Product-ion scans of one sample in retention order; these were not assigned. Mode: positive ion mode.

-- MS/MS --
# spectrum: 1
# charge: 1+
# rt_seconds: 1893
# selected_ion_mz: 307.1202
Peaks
102.0633 / 163
103.0581 / 180
105.0373 / 126
106.0564 / 197
108.9584 / 230
118.0413 / 445
119.0120 / 301
129.0676 / 115
130.9537 / 134
130.9910 / 197
133.0630 / 178
143.0551 / 180
146.0395 / 181
147.0365 / 229
150.0236 / 184
159.8814 / 105
161.0597 / 675
162.0655 / 160
164.9995 / 151
165.0621 / 157
189.0547 / 412
202.0294 / 723
202.9097 / 643
204.0788 / 122
214.0199 / 215
214.0497 / 199
217.0513 / 999
242.0527 / 136

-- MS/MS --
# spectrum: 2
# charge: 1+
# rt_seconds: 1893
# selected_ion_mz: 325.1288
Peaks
100.0340 / 343
102.9967 / 156
108.0450 / 104
109.0608 / 259
132.9288 / 360
135.0386 / 129
138.9131 / 223
140.9063 / 447
141.9154 / 117
144.9169 / 647
147.0264 / 234
147.0778 / 365
154.0235 / 135
170.8644 / 91
171.8608 / 161
172.8689 / 177
191.9364 / 241
192.0910 / 178
196.9763 / 264
202.9101 / 999
204.8817 / 403
219.0529 / 160
220.9150 / 248
223.1245 / 284
266.8603 / 129
272.1629 / 174
284.9795 / 259
298.1138 / 83

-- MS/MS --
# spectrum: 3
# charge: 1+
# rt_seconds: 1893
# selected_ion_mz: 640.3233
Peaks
100.0477 / 999
101.0515 / 177
101.1111 / 109
110.0787 / 175
129.0988 / 125
136.0628 / 352
143.0662 / 175
183.1000 / 89
193.0718 / 55
194.0394 / 95
229.0982 / 158
237.1095 / 189
243.1787 / 129
249.1039 / 49
280.8991 / 162
281.1447 / 99
313.1388 / 94
331.8665 / 116
333.1860 / 49
369.8087 / 94
373.2216 / 92
394.1696 / 158
401.7012 / 190
402.1484 / 113
472.8150 / 58
485.2129 / 47
540.2437 / 109
569.2825 / 59

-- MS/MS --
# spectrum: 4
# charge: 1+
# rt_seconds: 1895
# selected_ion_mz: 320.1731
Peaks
100.0542 / 214
109.0646 / 821
111.0298 / 508
112.0264 / 475
119.0121 / 238
119.0728 / 450
128.9595 / 474
132.9614 / 217
136.9357 / 420
140.0312 / 350
144.9178 / 999
150.9717 / 976
157.0707 / 490
166.8694 / 298
170.9673 / 217
172.9248 / 833
177.8262 / 454
181.9175 / 189
186.9165 / 395
187.0650 / 189
188.9104 / 309
189.1243 / 760
192.9147 / 277
198.9225 / 309
202.9089 / 411
202.9358 / 231
220.9142 / 435
233.0824 / 195

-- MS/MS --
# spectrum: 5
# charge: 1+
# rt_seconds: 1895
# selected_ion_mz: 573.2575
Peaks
185.1282 / 18
193.0934 / 35
202.2557 / 13
240.7623 / 15
241.1030 / 27
271.1166 / 19
289.1208 / 33
340.9514 / 37
341.1152 / 14
343.1421 / 429
343.8036 / 19
344.1346 / 55
347.1583 / 14
373.8444 / 20
411.2323 / 29
412.1744 / 50
429.2273 / 20
457.2144 / 47
475.2274 / 13
485.2099 / 16
486.2057 / 41
501.2332 / 191
501.6850 / 14
501.7716 / 25
502.2387 / 66
503.2508 / 13
561.1942 / 16
573.2549 / 999

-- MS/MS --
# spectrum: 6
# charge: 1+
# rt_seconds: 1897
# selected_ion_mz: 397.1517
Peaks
119.0840 / 237
128.0321 / 730
140.9120 / 396
147.0266 / 910
154.1181 / 144
160.0317 / 403
161.0968 / 335
162.9796 / 267
164.8756 / 270
173.0851 / 222
178.9576 / 648
184.8913 / 720
188.9084 / 519
213.8178 / 191
217.0624 / 174
220.9213 / 175
228.8467 / 999
236.9103 / 229
245.8828 / 310
250.8409 / 320
250.9159 / 638
259.8935 / 381
262.8851 / 446
263.1589 / 267
290.1153 / 252
290.1599 / 144
302.8642 / 278
332.0844 / 263

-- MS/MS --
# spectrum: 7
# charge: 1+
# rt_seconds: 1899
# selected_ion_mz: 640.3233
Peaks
100.0474 / 999
112.0994 / 151
116.9263 / 107
136.0719 / 128
187.0662 / 152
227.0391 / 168
247.0875 / 68
260.0240 / 129
270.2794 / 208
281.0569 / 62
340.3263 / 62
343.3220 / 75
351.2204 / 98
369.1525 / 80
375.8958 / 137
380.8671 / 60
394.1606 / 95
394.7154 / 68
407.3895 / 279
408.8277 / 99
412.0780 / 60
437.8074 / 131
452.8298 / 66
470.8577 / 156
475.5422 / 72
521.0963 / 73
574.2370 / 180
580.2703 / 59

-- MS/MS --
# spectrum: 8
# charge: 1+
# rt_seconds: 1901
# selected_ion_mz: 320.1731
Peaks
100.0460 / 999
101.0480 / 94
107.0489 / 85
109.9869 / 42
110.0114 / 33
111.8872 / 37
125.0505 / 115
135.0489 / 252
135.1099 / 50
135.9186 / 63
140.9671 / 300
146.9767 / 97
153.0024 / 63
155.9150 / 43
156.1807 / 36
157.1051 / 227
158.0902 / 36
158.9760 / 51
159.9151 / 54
160.9675 / 107
164.8349 / 57
172.9326 / 131
179.8997 / 101
186.0627 / 125
188.9224 / 154
267.9101 / 64
286.9516 / 47
290.1448 / 52

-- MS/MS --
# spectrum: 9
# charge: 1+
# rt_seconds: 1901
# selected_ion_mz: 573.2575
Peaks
122.0311 / 18
137.0539 / 39
165.1223 / 22
183.0864 / 18
228.0953 / 18
271.1191 / 33
271.2170 / 14
272.1125 / 33
291.1814 / 20
301.0673 / 18
322.8106 / 15
326.8950 / 14
329.1330 / 14
340.8034 / 15
343.1393 / 275
344.1456 / 80
345.1239 / 24
345.3741 / 14
353.0283 / 12
369.1621 / 16
413.2004 / 11
414.8066 / 11
485.2099 / 18
501.2339 / 179
501.4455 / 12
502.2339 / 60
518.2227 / 22
573.2524 / 999

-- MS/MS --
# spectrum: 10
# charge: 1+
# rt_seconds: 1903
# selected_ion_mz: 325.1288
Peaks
107.0520 / 379
113.9629 / 123
130.0736 / 711
133.0747 / 458
134.0265 / 293
134.9621 / 139
137.0573 / 867
137.1028 / 120
137.9893 / 104
139.9146 / 296
139.9473 / 104
140.9098 / 317
142.9737 / 314
157.0644 / 546
160.9616 / 424
163.8943 / 94
168.8641 / 586
168.9338 / 154
184.8958 / 556
190.9357 / 280
194.9875 / 205
202.9090 / 434
204.2505 / 143
206.9335 / 141
208.9227 / 999
218.8269 / 215
220.9214 / 771
222.8857 / 92

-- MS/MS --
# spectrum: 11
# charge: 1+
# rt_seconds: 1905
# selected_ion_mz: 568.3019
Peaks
100.0477 / 999
100.1259 / 23
100.9393 / 20
100.9982 / 19
101.0562 / 179
117.0503 / 35
161.0747 / 72
166.0913 / 82
171.0667 / 24
203.0790 / 51
225.0578 / 39
258.9207 / 34
261.0729 / 28
270.2790 / 25
281.1723 / 28
291.8826 / 90
297.1033 / 22
342.1381 / 37
343.1348 / 40
351.8720 / 37
396.0683 / 31
409.2641 / 21
414.9168 / 20
417.8198 / 24
445.7838 / 54
452.9780 / 34
475.2517 / 25
497.2231 / 30

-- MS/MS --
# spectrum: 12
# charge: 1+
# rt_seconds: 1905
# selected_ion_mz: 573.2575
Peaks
108.0462 / 25
154.0642 / 46
192.0864 / 44
193.1627 / 25
219.0403 / 13
271.1138 / 79
325.1469 / 9
332.9253 / 23
337.0436 / 15
342.8609 / 10
343.1392 / 289
343.2810 / 8
343.7484 / 6
344.1423 / 52
344.9959 / 11
345.1315 / 10
346.7993 / 11
357.8489 / 14
369.2350 / 17
416.1750 / 19
417.1648 / 12
456.8072 / 15
486.2144 / 6
501.2374 / 173
501.7212 / 8
502.2508 / 44
520.6617 / 11
573.2549 / 999

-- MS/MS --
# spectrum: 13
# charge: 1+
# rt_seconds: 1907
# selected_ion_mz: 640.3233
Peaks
100.0532 / 798
100.0900 / 143
101.0487 / 132
115.9564 / 101
121.0316 / 184
130.9872 / 82
136.0593 / 999
136.1303 / 102
138.1508 / 98
181.1070 / 456
303.3621 / 85
311.1765 / 133
313.0486 / 416
315.0751 / 107
364.1653 / 554
396.2130 / 260
407.2043 / 227
411.1298 / 121
436.0511 / 143
444.7927 / 220
473.8024 / 105
509.1883 / 112
510.2826 / 138
539.3698 / 85
539.8563 / 150
573.2630 / 719
575.1517 / 182
580.6650 / 84

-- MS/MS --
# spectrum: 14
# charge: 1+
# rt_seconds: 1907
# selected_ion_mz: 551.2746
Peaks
100.0499 / 999
120.0598 / 255
123.0242 / 559
158.1012 / 505
173.0900 / 204
175.0485 / 383
209.0942 / 172
217.0545 / 417
233.1137 / 293
257.9513 / 312
265.0867 / 571
272.9839 / 255
275.1566 / 512
278.0364 / 338
285.8608 / 170
311.2047 / 159
336.8346 / 662
342.8822 / 270
346.8864 / 287
348.1625 / 669
358.8012 / 138
361.1573 / 521
361.9620 / 212
365.3199 / 467
382.9046 / 234
385.8008 / 595
389.8139 / 468
390.8540 / 223

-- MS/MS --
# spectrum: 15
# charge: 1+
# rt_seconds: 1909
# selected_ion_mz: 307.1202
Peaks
103.0559 / 70
105.0725 / 59
112.9612 / 85
114.9542 / 67
118.0422 / 232
119.0462 / 154
121.0263 / 148
122.9505 / 116
128.9450 / 137
133.0652 / 237
134.0028 / 73
135.1025 / 67
146.0355 / 482
147.0440 / 202
158.9209 / 56
161.0594 / 480
162.9070 / 69
174.0250 / 163
178.9507 / 71
188.0419 / 72
189.0549 / 279
202.0270 / 249
202.9057 / 276
203.0292 / 90
217.0491 / 999
218.0592 / 89
220.9178 / 96
229.0498 / 72

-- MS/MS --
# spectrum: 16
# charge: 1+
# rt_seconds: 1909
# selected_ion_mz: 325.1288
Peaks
117.0699 / 246
119.0353 / 95
120.9549 / 284
121.9704 / 195
122.1225 / 205
136.9229 / 208
140.9080 / 394
151.0010 / 792
155.8701 / 132
171.8592 / 113
174.1148 / 138
174.9611 / 491
184.8953 / 380
190.9129 / 208
191.8864 / 220
196.9020 / 129
202.9073 / 999
204.1287 / 291
209.1350 / 250
221.2387 / 258
231.9844 / 75
244.8805 / 319
255.1617 / 218
262.8756 / 303
264.8740 / 137
267.1486 / 262
276.0990 / 99
290.9082 / 137

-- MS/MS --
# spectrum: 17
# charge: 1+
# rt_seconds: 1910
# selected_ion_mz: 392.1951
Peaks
100.0480 / 999
119.0352 / 698
131.0093 / 296
131.0441 / 83
136.0579 / 208
137.0435 / 266
145.9816 / 226
153.9834 / 203
172.9367 / 714
176.9948 / 352
180.9518 / 577
181.0932 / 341
183.1027 / 456
188.8941 / 88
192.9015 / 91
199.8918 / 88
201.0855 / 276
201.8820 / 421
204.9093 / 110
221.8379 / 297
225.1677 / 218
237.0336 / 183
240.8278 / 167
240.9602 / 315
254.8436 / 141
258.8581 / 96
265.0289 / 90
322.8597 / 126

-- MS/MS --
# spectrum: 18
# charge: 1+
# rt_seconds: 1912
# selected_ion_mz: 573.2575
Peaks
111.0372 / 33
124.0477 / 36
136.0422 / 16
271.1126 / 64
272.1198 / 12
272.7282 / 17
284.0971 / 20
284.1417 / 31
290.1189 / 16
308.7422 / 44
325.1279 / 27
333.9943 / 31
335.0847 / 38
343.1373 / 293
343.3357 / 18
344.1470 / 39
347.1115 / 19
361.1387 / 18
382.8871 / 14
405.1161 / 13
413.1919 / 35
418.9054 / 22
420.7984 / 17
485.2181 / 44
501.2287 / 147
501.6922 / 14
502.2420 / 132
573.2553 / 999

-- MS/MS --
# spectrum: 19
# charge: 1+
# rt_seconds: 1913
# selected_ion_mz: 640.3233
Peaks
100.0449 / 420
101.0575 / 656
127.0758 / 110
136.0635 / 928
140.0644 / 164
170.1198 / 159
188.9267 / 154
194.0828 / 297
216.1313 / 206
221.1180 / 131
234.0930 / 323
253.1098 / 126
257.1588 / 210
271.1142 / 150
275.3110 / 118
277.1142 / 999
281.1236 / 731
310.1833 / 195
325.1212 / 110
341.9624 / 193
345.3896 / 118
398.1555 / 185
445.1794 / 266
454.8321 / 155
464.1198 / 161
496.9498 / 103
523.2195 / 234
573.2789 / 316

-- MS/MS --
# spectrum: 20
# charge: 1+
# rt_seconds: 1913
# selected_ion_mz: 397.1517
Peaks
112.9734 / 513
117.8688 / 150
123.0772 / 900
139.9180 / 524
142.9198 / 620
142.9781 / 136
146.9130 / 280
150.0698 / 171
158.9354 / 397
167.0954 / 163
174.9235 / 999
176.9928 / 450
178.0067 / 289
186.9084 / 342
186.9323 / 289
189.8441 / 160
208.9775 / 460
213.1306 / 171
214.0708 / 368
244.8895 / 468
253.8507 / 494
275.9195 / 311
280.8963 / 225
281.8952 / 270
289.9788 / 255
304.8605 / 364
358.1633 / 166
373.8051 / 283

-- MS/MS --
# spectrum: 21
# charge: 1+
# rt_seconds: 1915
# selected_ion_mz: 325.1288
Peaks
103.0497 / 367
111.9764 / 598
113.9824 / 554
120.9544 / 430
127.8713 / 324
128.9365 / 427
136.0653 / 437
138.9149 / 644
150.9574 / 866
156.9631 / 531
160.9547 / 323
165.0151 / 699
170.8629 / 333
171.8608 / 577
172.9312 / 403
176.8885 / 648
177.0676 / 344
177.8767 / 499
188.9716 / 367
191.9271 / 364
195.0865 / 999
202.9084 / 968
220.9170 / 591
221.0875 / 383
221.8807 / 419
251.1485 / 632
262.8868 / 407
267.0844 / 542

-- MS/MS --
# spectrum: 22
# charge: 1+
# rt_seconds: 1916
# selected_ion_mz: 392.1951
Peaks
100.0472 / 762
107.0507 / 720
125.0612 / 906
127.0350 / 217
138.0923 / 130
146.0161 / 350
156.8843 / 114
157.0803 / 483
166.9172 / 336
167.0389 / 127
173.8693 / 116
182.0605 / 404
188.0928 / 404
198.2151 / 145
198.8825 / 507
212.0029 / 217
220.9016 / 149
224.8876 / 999
227.9456 / 104
232.0688 / 103
246.8875 / 175
252.9772 / 546
260.9032 / 508
265.1884 / 255
268.8330 / 104
300.9236 / 136
318.0352 / 300
380.9700 / 422

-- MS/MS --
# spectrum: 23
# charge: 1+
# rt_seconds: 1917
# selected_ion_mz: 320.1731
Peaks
100.0477 / 999
100.1044 / 44
101.0577 / 68
125.0616 / 218
129.0684 / 335
147.0376 / 80
149.0199 / 66
150.0239 / 110
151.1352 / 45
154.9779 / 161
162.9077 / 210
167.0809 / 80
168.9117 / 95
168.9448 / 60
177.1541 / 44
177.2057 / 44
178.0531 / 177
187.0826 / 104
192.9393 / 124
196.9663 / 48
202.9031 / 490
220.8825 / 197
233.2157 / 57
240.0203 / 92
264.1012 / 106
280.0138 / 70
286.8999 / 74
303.2043 / 79

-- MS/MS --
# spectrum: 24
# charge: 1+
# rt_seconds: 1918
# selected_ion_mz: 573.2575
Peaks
123.0822 / 31
144.9812 / 15
145.0640 / 22
155.0915 / 20
220.9159 / 16
234.9849 / 12
235.0968 / 11
253.1035 / 65
271.1193 / 36
289.1310 / 26
290.9067 / 24
325.1271 / 14
342.8517 / 29
343.1398 / 276
344.1418 / 13
378.7690 / 17
413.1743 / 16
429.2070 / 16
437.1445 / 26
457.2104 / 14
458.8141 / 11
461.2123 / 20
487.2264 / 14
492.9573 / 11
501.2299 / 169
502.2423 / 12
503.2035 / 26
573.2546 / 999

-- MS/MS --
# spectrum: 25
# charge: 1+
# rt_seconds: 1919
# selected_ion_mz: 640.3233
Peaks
100.0466 / 999
136.0561 / 96
143.0776 / 101
152.0685 / 112
182.1320 / 49
206.0880 / 65
209.0875 / 60
211.1420 / 76
220.1394 / 105
223.1046 / 62
232.0866 / 82
253.1411 / 142
257.0086 / 123
262.1448 / 41
262.9532 / 47
290.9725 / 49
312.0444 / 124
326.1314 / 58
343.1364 / 103
382.7665 / 59
393.1959 / 41
410.1164 / 90
419.1552 / 65
474.9945 / 164
506.8782 / 47
573.2554 / 202
574.2498 / 86
599.2539 / 43

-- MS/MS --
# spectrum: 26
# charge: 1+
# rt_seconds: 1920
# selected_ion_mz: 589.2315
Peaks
102.9077 / 105
103.9305 / 93
106.9176 / 101
136.0574 / 999
138.1012 / 606
145.0184 / 348
167.0704 / 220
179.1405 / 421
183.0851 / 152
191.1007 / 176
197.1338 / 270
235.1360 / 104
267.1427 / 673
284.1502 / 300
289.8725 / 98
291.1089 / 361
313.1628 / 645
316.1622 / 153
325.1066 / 75
327.0463 / 79
359.2785 / 76
359.3431 / 71
367.7887 / 84
418.9918 / 235
422.3362 / 76
470.9321 / 506
479.0724 / 126
561.2725 / 185

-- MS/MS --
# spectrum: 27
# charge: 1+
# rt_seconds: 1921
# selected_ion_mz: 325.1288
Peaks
114.9635 / 114
117.0227 / 377
123.0799 / 638
123.1040 / 387
127.8802 / 120
129.0680 / 212
133.0565 / 374
134.9628 / 144
139.8642 / 99
139.9182 / 267
148.9239 / 164
158.9545 / 999
160.9266 / 312
162.0985 / 453
171.8693 / 329
177.0483 / 225
178.8791 / 162
180.8995 / 333
188.9745 / 165
196.9180 / 180
201.1083 / 260
201.9010 / 92
202.9098 / 594
210.8775 / 205
220.8738 / 253
220.9124 / 114
233.8197 / 521
249.9075 / 269

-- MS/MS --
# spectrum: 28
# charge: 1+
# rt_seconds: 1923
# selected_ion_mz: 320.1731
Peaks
100.0477 / 999
105.0689 / 118
111.0048 / 98
113.9523 / 294
116.9211 / 173
120.8915 / 99
123.0792 / 91
125.0595 / 182
129.0676 / 117
129.9298 / 141
130.0296 / 104
130.9622 / 70
136.9214 / 357
140.9175 / 354
140.9543 / 191
141.9539 / 230
158.9269 / 394
165.0606 / 208
172.9340 / 119
177.0464 / 87
186.9078 / 80
196.9643 / 99
202.9038 / 177
210.9110 / 131
214.0567 / 88
224.8782 / 67
233.0867 / 62
274.1474 / 175

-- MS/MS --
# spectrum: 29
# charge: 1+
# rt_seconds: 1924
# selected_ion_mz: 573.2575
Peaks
114.1024 / 17
149.0159 / 41
181.0806 / 12
198.0822 / 18
209.0985 / 15
210.9027 / 10
251.1242 / 17
256.9888 / 21
259.0922 / 14
262.8778 / 12
267.1256 / 21
271.1198 / 34
271.1603 / 22
286.9206 / 46
343.1396 / 254
344.1506 / 34
386.1039 / 13
388.9245 / 12
406.8250 / 13
410.8836 / 17
457.1977 / 22
485.1998 / 10
501.2309 / 103
501.9526 / 12
502.2392 / 12
503.2518 / 12
503.7379 / 12
573.2547 / 999

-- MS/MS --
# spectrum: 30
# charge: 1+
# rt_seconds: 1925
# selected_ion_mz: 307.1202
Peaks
104.0637 / 117
105.0679 / 113
118.0390 / 418
119.0158 / 103
130.8866 / 76
133.0682 / 353
134.0638 / 94
136.0715 / 85
140.9117 / 78
146.0357 / 369
147.0557 / 118
155.9587 / 154
161.0055 / 122
161.0595 / 743
174.0421 / 125
177.0522 / 145
189.0544 / 623
192.0419 / 92
192.0920 / 77
200.9145 / 130
202.0267 / 431
202.9123 / 143
203.0329 / 108
205.0285 / 146
217.0501 / 999
218.0547 / 97
229.0563 / 94
242.0538 / 123

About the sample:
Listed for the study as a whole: Human, Rat, Mouse, Monkey
Instrument: 6530 QTOF/MS
Time: 4 h
Material: liver microsomes
Study: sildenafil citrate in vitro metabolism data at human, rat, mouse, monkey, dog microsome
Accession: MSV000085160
